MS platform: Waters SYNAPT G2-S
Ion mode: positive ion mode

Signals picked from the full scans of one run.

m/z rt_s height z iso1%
303.231 449 1.5e3 - -
271.188 449 1.5e3 - -
371.207 449 1.2e3 - -
221.151 449 8.7e2 - -
464.282 453 1.9e3 1 47
140.993 453 5.9e2 - -
392.279 457 2.2e3 - -
493.277 457 1.7e3 - -
449.251 457 1.7e3 - -
497.271 457 1.6e3 - -
405.222 457 1.1e3 - -
505.282 457 7.1e2 - -
397.184 457 6.0e2 - -
137.965 457 4.3e2 - -
201.957 457 2.0e2 - -
251.128 461 3.2e3 - -
317.174 461 1.6e3 - -
194.118 461 1.5e3 - -
135.045 461 1.1e3 - -
149.024 461 6.3e2 - -
179.064 461 5.8e2 - -
272.294 461 5.5e2 - -
504.274 461 5.4e2 - -
433.182 464 1.5e3 - -
293.208 464 1.3e3 - -
357.203 464 1.3e3 - -
423.200 464 1.1e3 - -
407.205 464 9.9e2 - -
303.193 464 4.5e2 - -
493.239 464 3.2e2 - -
350.254 469 2.0e3 - -
367.209 469 1.9e3 - -
351.256 469 8.1e2 - -
421.218 473 1.8e3 - -
259.167 477 5.3e2 - -
376.254 477 5.1e2 - -
171.099 477 4.7e2 - -
134.070 477 3.6e2 - -
268.263 481 2.4e3 - -
239.163 481 1.5e3 - -
199.181 481 5.5e2 - -
345.204 481 3.7e2 - -
233.079 481 2.3e2 - -
337.234 486 2.8e3 - -
116.972 486 4.8e2 - -
133.931 486 2.8e2 - -
130.066 486 2.4e2 - -
108.068 486 1.5e2 - -
351.214 489 7.6e2 - -
215.889 489 6.9e2 - -
101.965 489 5.5e2 - -
273.096 489 5.5e2 - -
217.884 489 3.0e2 - -
311.125 489 2.5e2 - -
220.111 492 4.3e2 - -
112.967 492 4.2e2 - -
245.879 492 3.8e2 - -
193.132 492 3.3e2 - -
109.969 492 3.1e2 - -
258.279 492 2.9e2 - -
123.092 492 2.7e2 - -
182.057 492 2.6e2 - -
138.055 492 2.4e2 - -
375.214 497 1.1e3 - -
143.959 497 8.4e2 - -
243.885 497 7.8e2 - -
249.184 497 7.7e2 - -
367.244 497 6.7e2 - -
142.990 497 4.1e2 - -
178.122 497 3.2e2 - -
283.189 497 3.1e2 - -
174.128 501 4.2e2 - -
213.145 501 4.2e2 - -
230.142 501 3.4e2 - -
157.084 501 2.8e2 - -
195.932 501 2.3e2 - -
141.984 505 3.1e3 - -
286.311 505 3.0e3 - -
117.960 505 1.6e3 - -
126.960 505 1.0e3 - -
237.147 505 8.6e2 - -
385.178 505 8.3e2 - -
140.992 505 6.7e2 - -
301.139 505 5.7e2 - -
132.056 505 3.9e2 - -
137.108 505 3.2e2 - -
257.136 505 3.1e2 - -
135.971 505 3.0e2 - -
207.112 505 2.6e2 - -
275.165 505 2.1e2 - -
124.965 509 2.7e3 - -
100.511 509 1.1e3 - -
329.208 509 8.8e2 - -
185.115 509 4.7e2 - -
226.952 509 4.5e2 - -
365.230 509 3.6e2 - -
235.206 509 3.4e2 - -
119.958 509 3.0e2 - -
140.962 509 2.9e2 - -
158.964 509 2.6e2 - -
333.150 509 2.6e2 - -
122.097 509 2.4e2 - -
243.884 513 9.0e2 - -
293.209 513 7.2e2 - -
245.880 513 3.7e2 - -
229.069 513 3.3e2 - -
200.863 513 2.5e2 - -
165.991 517 9.3e2 - -
263.197 517 7.6e2 - -
149.083 517 2.5e2 - -
148.087 520 4.0e2 - -
269.208 525 2.3e3 - -
478.284 525 1.2e3 - -
801.458 529 3.0e3 - -
535.326 529 2.8e3 - -
755.452 533 2.6e3 - -
149.024 533 1.8e3 - -
780.445 533 1.7e3 - -
177.112 533 9.9e2 - -
552.331 537 2.6e3 - -
133.087 537 1.3e3 - -
277.214 537 8.0e2 - -
575.995 537 6.0e2 - -
613.342 542 9.7e2 - -
668.400 545 2.3e3 - -
283.224 545 2.0e3 - -
327.251 545 1.7e3 - -
133.064 545 1.6e3 - -
653.384 545 1.6e3 - -
550.431 549 2.4e3 - -
291.230 549 1.5e3 - -
497.290 549 8.1e2 - -
619.435 554 1.2e3 - -
536.324 554 9.5e2 - -
245.878 554 3.1e2 - -
350.266 557 2.4e3 - -
713.422 557 1.3e3 - -
669.396 557 1.3e3 - -
132.056 557 5.0e2 - -
623.374 562 1.7e3 - -
305.245 562 1.1e3 1 34
118.066 562 5.3e2 - -
258.821 562 4.4e2 - -
381.261 562 4.3e2 - -
535.323 566 2.5e3 - -
491.297 566 2.3e3 - -
449.198 566 6.4e2 - -
531.385 566 6.4e2 - -
623.468 566 6.1e2 - -
343.221 566 5.4e2 - -
359.104 566 5.2e2 - -
350.253 566 5.1e2 - -
303.103 566 3.9e2 - -
274.796 566 3.7e2 - -
242.848 566 3.4e2 - -
311.126 570 3.0e3 1 16
447.271 570 1.7e3 - -
327.100 570 1.6e3 - -
156.043 570 6.5e2 - -
152.022 570 5.3e2 - -
664.519 570 5.2e2 - -
489.193 570 4.2e2 - -
178.133 570 3.1e2 - -
335.220 570 2.5e2 - -
171.150 574 2.2e3 - -
200.863 574 1.9e3 - -
301.075 574 1.9e3 - -
133.064 574 1.8e3 - -
373.232 574 1.4e3 - -
319.260 574 1.1e3 - -
445.167 574 8.3e2 - -
337.105 574 8.0e2 - -
284.815 574 7.5e2 - -
351.250 574 6.8e2 - -
230.141 574 5.1e2 - -
362.761 574 4.7e2 - -
621.274 574 3.8e2 - -
362.149 574 3.4e2 - -
665.297 574 3.4e2 - -
358.748 574 3.0e2 - -
335.255 574 2.7e2 - -
509.202 574 2.6e2 - -
371.255 577 3.0e3 - -
184.889 577 2.2e3 1 17
114.067 577 1.8e3 - -
383.277 577 1.8e3 - -
427.302 577 1.3e3 - -
398.242 577 9.1e2 - -
339.250 577 8.0e2 - -
343.131 577 7.5e2 - -
232.811 577 7.2e2 - -
136.022 577 7.1e2 - -
224.029 577 7.1e2 - -
329.228 577 7.0e2 - -
247.164 577 6.1e2 - -
153.068 577 5.3e2 - -
333.151 577 5.2e2 - -
231.122 577 5.1e2 - -
399.248 577 4.7e2 - -
384.747 577 4.5e2 - -
533.220 577 4.5e2 - -
140.069 577 4.4e2 - -
104.071 577 4.1e2 - -
289.155 577 4.0e2 - -
332.736 577 3.6e2 - -
120.081 577 2.7e2 - -
282.279 582 2.9e3 - -
256.263 582 2.8e3 - -
415.282 582 1.2e3 - -
405.173 582 9.7e2 - -
377.324 582 9.1e2 - -
220.112 582 8.9e2 - -
353.208 582 7.8e2 - -
368.775 582 7.5e2 - -
413.287 582 6.7e2 - -
333.278 582 6.5e2 - -
136.049 582 5.8e2 - -
241.178 582 5.8e2 - -
280.096 582 5.4e2 - -
162.113 582 4.6e2 - -
218.835 582 4.0e2 - -
152.062 582 4.0e2 - -
167.057 582 3.1e2 - -
559.380 582 2.8e2 - -
121.076 582 2.6e2 - -
705.137 582 2.3e2 - -
284.296 586 1.5e3 - -
216.837 586 1.3e3 - -
243.120 586 9.1e2 - -
382.317 586 7.7e2 - -
252.877 586 6.7e2 - -
336.838 586 5.9e2 - -
239.089 586 5.6e2 - -
138.055 586 5.3e2 - -
181.072 586 5.2e2 - -
393.299 586 4.7e2 - -
320.864 586 4.7e2 - -
172.153 586 4.7e2 - -
201.110 586 4.1e2 - -
202.862 586 3.9e2 - -
207.124 586 3.2e2 - -
310.199 586 2.9e2 - -
530.846 586 2.8e2 - -
623.287 586 2.4e2 - -
257.136 590 1.1e3 - -
201.074 590 1.1e3 - -
353.266 590 1.0e3 - -
185.115 590 7.0e2 - -
300.788 590 6.2e2 - -
609.364 590 6.1e2 - -
427.206 590 6.1e2 - -
316.762 590 6.0e2 - -
313.234 590 6.0e2 - -
207.111 590 4.3e2 - -
488.783 590 4.2e2 - -
236.998 590 4.0e2 - -
441.320 590 3.5e2 - -
326.810 590 2.3e2 - -
199.180 594 1.3e3 - -
268.851 594 8.1e2 - -
315.178 594 7.8e2 - -
421.143 594 6.9e2 - -
285.204 594 5.4e2 - -
190.134 594 5.0e2 - -
305.158 594 4.6e2 - -
352.811 594 4.5e2 - -
558.095 594 3.8e2 - -
163.123 594 3.8e2 - -
457.269 594 3.7e2 - -
317.120 599 2.7e3 - -
273.094 599 2.2e3 1 14
361.146 599 1.8e3 1 25
385.271 599 1.6e3 - -
368.779 599 8.2e2 - -
384.751 599 6.2e2 - -
227.128 599 5.1e2 - -
206.876 599 4.9e2 - -
222.850 599 4.6e2 - -
582.862 599 4.1e2 - -
414.215 599 3.9e2 - -
593.219 599 3.4e2 - -
182.129 599 3.2e2 - -
637.246 599 3.1e2 - -
443.184 599 3.0e2 - -
327.382 599 2.9e2 - -
166.135 599 2.2e2 - -
845.700 599 2.2e2 - -
215.126 602 2.7e3 - -
182.058 602 1.2e3 - -
233.078 602 8.0e2 - -
213.146 602 7.9e2 - -
289.126 602 7.3e2 - -
258.280 602 5.1e2 - -
259.116 602 4.3e2 - -
285.130 602 3.8e2 - -
264.842 602 3.7e2 - -
229.156 602 3.6e2 - -
577.248 602 3.5e2 - -
251.126 602 3.5e2 - -
352.102 602 3.5e2 - -
472.810 602 2.9e2 - -
357.114 602 2.8e2 - -
257.100 602 2.8e2 - -
279.093 605 2.7e3 - -
166.084 605 2.5e3 - -
261.110 605 1.6e3 - -
360.243 605 1.5e3 - -
236.167 605 9.4e2 - -
347.131 605 5.7e2 - -
313.163 605 5.6e2 - -
441.297 605 5.5e2 - -
421.233 605 5.3e2 - -
174.103 605 4.6e2 - -
421.318 605 4.1e2 - -
179.117 605 3.9e2 - -
126.067 605 3.2e2 - -
221.163 605 3.1e2 - -
631.272 605 2.9e2 - -
549.195 605 2.8e2 - -
181.097 605 2.6e2 - -
175.088 605 1.8e2 - -
187.126 610 1.4e3 - -
216.924 610 7.8e2 - -
240.002 610 3.5e2 - -
287.151 610 2.5e2 - -
362.926 614 1.4e3 - -
326.378 614 1.0e3 - -
109.077 614 9.0e2 - -
218.109 614 6.0e2 - -
216.128 614 5.6e2 - -
153.102 614 4.9e2 - -
398.236 614 4.7e2 - -
284.824 614 4.6e2 - -
178.098 614 3.3e2 - -
401.142 614 3.2e2 - -
154.099 614 2.6e2 - -
401.209 614 2.2e2 - -
218.920 614 2.0e2 - -
495.339 618 1.7e3 - -
383.314 618 1.4e3 - -
261.131 618 9.2e2 - -
427.340 618 7.8e2 - -
157.084 618 4.5e2 - -
352.897 618 4.4e2 - -
133.076 618 4.4e2 - -
241.178 618 3.2e2 - -
273.132 618 2.5e2 - -
587.244 618 2.2e2 - -
245.100 622 1.1e3 - -
229.105 622 4.9e2 - -
188.119 622 3.6e2 - -
420.885 622 3.5e2 - -
168.138 622 2.7e2 - -
192.138 622 2.6e2 - -
206.139 622 2.5e2 - -
343.173 622 2.5e2 - -
229.068 627 5.8e2 - -
504.758 627 4.0e2 - -
199.095 627 3.7e2 - -
421.236 627 3.4e2 - -
604.779 627 3.1e2 - -
232.145 627 3.1e2 - -
329.192 627 3.0e2 - -
165.048 627 3.0e2 - -
792.764 627 2.7e2 - -
333.336 627 2.2e2 - -
389.250 627 2.0e2 - -
504.847 630 4.0e2 - -
221.075 630 3.7e2 - -
138.056 630 3.5e2 - -
331.208 633 7.3e2 - -
436.858 633 5.9e2 - -
137.071 633 5.1e2 - -
734.804 633 4.0e2 - -
245.134 633 3.5e2 - -
705.131 633 2.9e2 - -
153.066 633 2.8e2 - -
305.100 633 2.6e2 - -
532.845 633 2.5e2 - -
357.115 633 2.3e2 - -
393.297 638 1.7e3 - -
409.271 638 1.0e3 - -
230.147 638 3.4e2 - -
566.882 638 2.8e2 - -
163.087 638 2.7e2 - -
740.756 638 2.2e2 - -
301.162 642 6.5e2 - -
194.118 642 6.0e2 - -
220.114 642 4.3e2 - -
247.168 642 2.8e2 - -
113.072 642 2.2e2 - -
638.214 646 2.6e3 - -
215.090 646 6.4e2 - -
536.793 646 3.5e2 - -
179.129 646 2.4e2 - -
219.109 646 1.6e2 - -
740.747 646 1.6e2 - -
271.188 650 6.5e2 - -
637.243 650 3.8e2 - -
175.099 650 3.6e2 - -
